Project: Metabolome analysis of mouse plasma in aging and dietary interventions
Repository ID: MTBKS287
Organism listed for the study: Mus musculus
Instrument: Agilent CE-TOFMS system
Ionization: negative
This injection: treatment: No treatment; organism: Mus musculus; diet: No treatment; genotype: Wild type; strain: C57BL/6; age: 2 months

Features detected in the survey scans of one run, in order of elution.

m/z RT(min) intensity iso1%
120.875 2.93 2.5e3 -
118.679 2.94 1.6e3 -
682.029 2.94 1.5e3 -
118.641 2.95 1.7e3 -
124.036 2.96 3.1e3 -
92.347 2.96 2.9e3 -
118.223 2.97 1.9e3 -
61.911 2.98 1.4e3 -
121.232 2.99 2.2e3 -
58.856 3.01 4.1e3 -
92.660 3.01 1.5e3 -
60.781 3.05 3.1e3 -
92.313 3.06 3.4e3 -
61.153 3.06 2.6e3 -
134.047 3.06 2.5e3 -
60.963 3.06 2.4e3 -
62.122 3.06 1.4e3 -
118.009 3.07 1.8e3 -
92.593 3.07 1.8e3 -
94.991 3.07 1.5e3 -
61.883 3.07 1.4e3 -
120.945 3.09 2.4e3 -
120.708 3.11 3.3e3 -
118.425 3.11 1.9e3 -
118.856 3.11 1.6e3 -
61.691 3.11 1.5e3 -
62.158 3.11 1.3e3 -
66.002 3.12 1.3e3 -
62.098 3.12 1.3e3 -
58.704 3.15 4.1e3 -
58.873 3.15 4.1e3 -
61.263 3.15 2.2e3 -
118.895 3.15 1.6e3 -
58.589 3.18 3.3e3 -
682.019 3.18 1.6e3 -
120.664 3.19 3.2e3 -
92.336 3.21 3.1e3 -
122.037 3.21 2.6e3 -
60.962 3.23 2.4e3 -
121.984 3.23 1.4e3 -
58.971 3.25 4.4e3 -
60.184 3.26 6.5e3 -
121.188 3.26 2.4e3 -
118.628 3.26 1.7e3 -
61.144 3.27 2.5e3 -
121.830 3.27 1.3e3 -
120.696 3.28 3.1e3 -
61.190 3.28 2.3e3 -
121.316 3.28 2.0e3 -
118.927 3.28 1.7e3 -
120.728 3.31 2.9e3 -
61.554 3.31 1.7e3 -
106.025 3.32 2.0e3 -
66.000 3.33 1.3e3 -
194.989 3.34 3.1e3 -
118.109 3.34 2.0e3 -
118.324 3.34 1.7e3 -
60.301 3.35 5.5e3 -
92.224 3.36 4.4e3 -
123.993 3.36 1.9e3 -
118.888 3.36 1.5e3 -
121.740 3.36 1.3e3 -
60.147 3.37 7.1e3 -
120.274 3.37 5.5e3 -
58.967 3.37 4.2e3 -
61.395 3.37 2.0e3 -
120.625 3.38 3.5e3 -
60.913 3.38 2.6e3 -
106.021 3.38 1.9e3 -
60.446 3.40 4.2e3 -
118.970 3.40 1.7e3 -
92.671 3.40 1.5e3 -
72.995 3.41 1.6e3 -
120.747 3.42 3.1e3 -
118.837 3.42 1.6e3 -
92.269 3.43 3.6e3 -
92.313 3.43 3.2e3 -
121.233 3.43 2.2e3 -
60.785 3.44 2.9e3 -
121.611 3.44 1.6e3 -
94.995 3.44 1.5e3 -
60.627 3.45 3.4e3 -
59.950 3.46 7.2e3 -
92.592 3.47 1.6e3 -
58.594 3.48 3.4e3 -
60.437 3.50 4.2e3 -
58.664 3.50 4.0e3 -
194.988 3.50 3.2e3 -
61.322 3.50 2.1e3 -
61.267 3.50 2.1e3 -
120.811 3.52 2.8e3 -
92.397 3.53 2.8e3 -
60.953 3.53 2.5e3 -
106.025 3.54 1.9e3 -
118.742 3.54 1.7e3 -
134.044 3.55 2.7e3 -
92.699 3.55 1.4e3 -
58.722 3.56 4.0e3 -
92.313 3.56 3.4e3 -
60.618 3.56 3.3e3 -
92.559 3.56 1.7e3 -
123.989 3.57 1.9e3 -
60.346 3.60 5.1e3 -
121.586 3.61 1.6e3 -
92.660 3.61 1.4e3 -
60.184 3.62 6.7e3 -
92.503 3.62 2.0e3 -
60.527 3.65 3.7e3 -
60.812 3.65 2.9e3 -
121.701 3.66 1.5e3 -
121.804 3.66 1.4e3 -
61.326 3.67 2.0e3 -
118.533 3.70 1.9e3 -
94.991 3.70 1.5e3 -
118.882 3.71 1.5e3 -
119.988 3.72 5.9e3 -
120.510 3.72 4.0e3 -
92.279 3.72 3.4e3 -
60.518 3.73 3.7e3 -
58.937 3.75 4.4e3 -
58.793 3.75 4.3e3 -
62.026 3.75 2.6e3 -
134.047 3.75 2.4e3 -
118.933 3.75 1.7e3 -
92.683 3.75 1.4e3 -
92.380 3.77 2.7e3 -
60.319 3.78 5.1e3 -
60.419 3.78 4.4e3 -
91.036 3.78 2.2e3 -
118.970 3.78 1.7e3 -
61.673 3.78 1.5e3 -
60.595 3.80 3.5e3 -
61.094 3.80 3.2e3 -
121.842 3.81 1.4e3 -
120.280 3.82 5.3e3 -
120.779 3.82 2.8e3 -
123.989 3.82 2.0e3 -
118.514 3.82 1.8e3 -
106.021 3.82 1.7e3 -
121.810 3.82 1.4e3 -
58.909 3.84 4.1e3 -
92.615 3.84 1.7e3 -
92.268 3.85 4.0e3 -
123.993 3.85 2.2e3 -
60.740 3.86 3.0e3 -
92.559 3.86 1.9e3 -
682.024 3.87 1.7e3 -
120.172 3.88 7.3e3 -
60.184 3.88 6.5e3 -
58.941 3.88 4.6e3 -
60.600 3.88 3.5e3 -
92.402 3.88 2.6e3 -
118.641 3.88 1.7e3 -
121.829 3.88 1.4e3 -
120.983 3.90 2.4e3 -
61.883 3.90 1.4e3 -
106.025 3.91 1.9e3 -
60.238 3.92 5.8e3 -
61.089 3.92 3.1e3 -
96.973 3.92 1.6e3 -
164.055 3.92 1.6e3 -
120.357 3.93 4.5e3 -
60.794 3.93 2.8e3 -
122.041 3.94 2.9e3 -
61.563 3.94 1.7e3 -
61.190 3.95 2.4e3 -
119.962 3.96 6.4e3 -
60.663 3.96 3.2e3 -
123.989 3.96 1.8e3 -
124.036 3.97 3.1e3 -
134.044 3.99 2.9e3 -
121.688 3.99 1.5e3 -
118.774 3.99 1.5e3 -
60.211 4.00 6.2e3 -
72.996 4.00 1.5e3 -
120.798 4.02 2.7e3 -
61.162 4.02 2.3e3 -
60.256 4.03 5.5e3 -
60.767 4.03 2.9e3 -
61.687 4.03 1.5e3 -
60.541 4.04 3.7e3 -
61.719 4.04 1.5e3 -
58.971 4.05 4.4e3 -
92.385 4.05 2.9e3 -
86.002 4.05 1.7e3 -
118.964 4.05 1.7e3 -
61.755 4.05 1.5e3 -
122.041 4.07 2.9e3 -
61.559 4.07 1.7e3 -
77.023 4.07 1.5e3 -
117.945 4.07 1.4e3 -
120.172 4.09 7.0e3 -
120.383 4.09 4.4e3 -
106.024 4.10 2.1e3 -
118.716 4.10 1.8e3 -
121.675 4.11 1.5e3 -
61.272 4.12 2.2e3 -
123.993 4.12 2.0e3 -
60.845 4.13 2.6e3 -
58.816 4.14 4.2e3 -
60.554 4.14 3.7e3 -
120.370 4.15 4.6e3 -
66.000 4.15 1.4e3 -
61.883 4.19 1.6e3 -
58.572 4.20 3.3e3 -
60.414 4.21 4.4e3 -
60.509 4.21 3.8e3 -
682.012 4.21 1.6e3 -
118.679 4.23 1.7e3 -
194.983 4.24 2.9e3 -
60.166 4.25 6.8e3 -
60.184 4.25 6.5e3 -
92.224 4.25 4.0e3 -
121.483 4.27 1.9e3 -
58.891 4.29 4.0e3 -
61.938 4.30 1.3e3 -
91.037 4.31 1.7e3 -
120.242 4.32 5.5e3 -
120.753 4.32 3.0e3 -
123.993 4.32 2.1e3 -
682.022 4.32 1.6e3 -
121.836 4.32 1.5e3 -
92.162 4.33 5.5e3 -
121.252 4.33 2.1e3 -
194.988 4.34 2.7e3 -
118.235 4.34 2.0e3 -
121.393 4.34 1.8e3 -
118.971 4.34 1.6e3 -
61.901 4.37 1.3e3 -
92.470 4.40 2.3e3 -
121.349 4.40 2.0e3 -
92.705 4.40 1.4e3 -
121.457 4.43 1.7e3 -
92.191 4.44 5.6e3 -
121.400 4.44 1.9e3 -
118.628 4.44 1.9e3 -
120.370 4.45 4.6e3 -
61.272 4.45 2.1e3 -
118.173 4.48 2.0e3 -
118.767 4.48 1.6e3 -
92.682 4.48 1.5e3 -
119.988 4.49 6.2e3 -
58.971 4.49 4.3e3 -
60.722 4.49 3.0e3 -
121.143 4.49 2.7e3 -
61.673 4.49 1.5e3 -
194.984 4.51 3.1e3 -
92.503 4.51 2.1e3 -
62.099 4.51 1.3e3 -
106.021 4.52 2.1e3 -
344.977 4.53 1.6e3 -
118.780 4.54 1.7e3 -
58.833 4.56 4.0e3 -
124.036 4.56 2.8e3 -
58.766 4.58 4.2e3 -
61.226 4.58 2.4e3 -
121.214 4.58 2.2e3 -
94.994 4.59 1.4e3 -
58.900 4.60 3.9e3 -
61.253 4.61 2.3e3 -
60.166 4.62 6.9e3 -
73.030 4.62 1.3e3 -
94.991 4.63 1.6e3 -
58.722 4.64 3.9e3 -
60.958 4.65 2.3e3 -
121.791 4.65 1.4e3 -
294.981 4.66 2.6e3 -
61.518 4.66 1.7e3 -
118.223 4.70 2.0e3 -
62.057 4.70 1.6e3 -
118.889 4.70 1.6e3 -
58.784 4.71 4.2e3 -
61.089 4.71 3.1e3 -
61.536 4.71 1.7e3 -
61.947 4.71 1.3e3 -
121.367 4.72 2.0e3 -
60.184 4.74 6.7e3 -
123.987 4.74 2.1e3 -
118.831 4.74 1.7e3 -
121.816 4.74 1.4e3 -
66.000 4.74 1.3e3 -
92.313 4.75 3.1e3 -
121.252 4.75 2.1e3 -
121.784 4.75 1.4e3 -
60.270 4.76 5.6e3 -
75.980 4.76 2.3e3 -
60.238 4.78 5.6e3 -
61.618 4.78 1.6e3 -
61.691 4.78 1.5e3 -
120.204 4.79 6.9e3 -
120.785 4.79 2.8e3 -
118.274 4.79 2.0e3 -
58.847 4.80 4.1e3 -
121.303 4.80 2.2e3 -
94.991 4.80 1.6e3 -
121.547 4.81 1.6e3 -
121.226 4.82 2.1e3 -
121.765 4.82 1.5e3 -
194.989 4.83 3.0e3 -
61.911 4.83 1.4e3 -
119.988 4.84 6.1e3 -
120.319 4.84 4.7e3 -
58.909 4.84 3.9e3 -
61.094 4.85 3.0e3 -
121.246 4.85 2.2e3 -
118.210 4.85 2.0e3 -
60.559 4.86 3.8e3 -
58.971 4.88 4.3e3 -
61.139 4.88 2.6e3 -
61.947 4.89 1.3e3 -
144.990 4.91 2.4e3 -
118.964 4.91 1.7e3 -
123.993 4.92 2.0e3 -
60.229 4.93 5.6e3 -
121.291 4.93 2.1e3 -
60.310 4.94 5.0e3 -
61.235 4.94 2.2e3 -
58.704 4.96 4.1e3 -
58.918 4.96 3.9e3 -
92.313 4.96 3.5e3 -
121.727 4.96 1.4e3 -
92.671 4.98 1.4e3 -
120.632 4.99 3.5e3 -
60.831 4.99 2.7e3 -
62.032 5.00 2.3e3 -
120.971 5.01 2.4e3 -
92.291 5.02 3.6e3 -
61.276 5.02 2.2e3 -
61.856 5.02 1.4e3 -
89.024 5.02 1.4e3 -
120.338 5.04 5.0e3 -
58.616 5.04 3.7e3 -
61.322 5.04 2.0e3 -
92.739 5.04 1.4e3 -
120.242 5.05 5.8e3 -
58.829 5.05 4.0e3 -
60.645 5.05 3.2e3 -
61.518 5.05 1.7e3 -
121.405 5.07 2.0e3 -
58.802 5.08 4.0e3 -
60.758 5.08 3.0e3 -
60.940 5.08 2.5e3 -
394.977 5.08 1.5e3 -
77.023 5.09 1.3e3 -
118.577 5.11 1.7e3 -
60.826 5.12 2.8e3 -
60.962 5.12 2.3e3 -
61.344 5.12 2.0e3 -
152.063 5.13 2.3e3 -
123.993 5.14 2.0e3 -
120.383 5.15 4.4e3 -
121.547 5.15 1.7e3 -
61.764 5.17 1.4e3 -
60.881 5.18 2.7e3 -
60.243 5.19 5.6e3 -
94.992 5.19 1.7e3 -
58.651 5.20 3.7e3 -
62.030 5.20 2.4e3 -
106.024 5.20 2.1e3 -
118.501 5.20 1.9e3 -
118.970 5.20 1.6e3 -
118.932 5.23 1.6e3 -
62.066 5.25 1.5e3 -
121.214 5.28 2.3e3 -
123.989 5.28 2.0e3 -
106.021 5.28 1.8e3 -
65.997 5.28 1.3e3 -
60.419 5.29 4.4e3 -
120.728 5.30 2.9e3 -
61.805 5.30 1.4e3 -
58.731 5.31 4.2e3 -
58.914 5.32 4.0e3 -
61.172 5.32 2.5e3 -
121.971 5.32 1.3e3 -
120.984 5.33 2.3e3 -
58.816 5.35 4.2e3 -
106.025 5.35 2.0e3 -
61.828 5.35 1.5e3 -
121.893 5.35 1.4e3 -
61.778 5.38 1.5e3 -
58.971 5.39 4.2e3 -
120.689 5.40 3.1e3 -
60.799 5.40 2.8e3 -
61.874 5.41 1.3e3 -
60.166 5.42 6.9e3 -
60.781 5.42 3.1e3 -
682.031 5.42 1.4e3 -
92.218 5.44 4.6e3 -
58.767 5.44 4.2e3 -
72.995 5.44 1.8e3 -
92.313 5.45 3.2e3 -
106.025 5.45 2.1e3 -
91.036 5.45 1.6e3 -
77.023 5.45 1.6e3 -
94.991 5.45 1.4e3 -
92.247 5.47 4.3e3 -
61.208 5.47 2.3e3 -
61.627 5.47 1.6e3 -
118.806 5.47 1.5e3 -
60.202 5.48 6.2e3 -
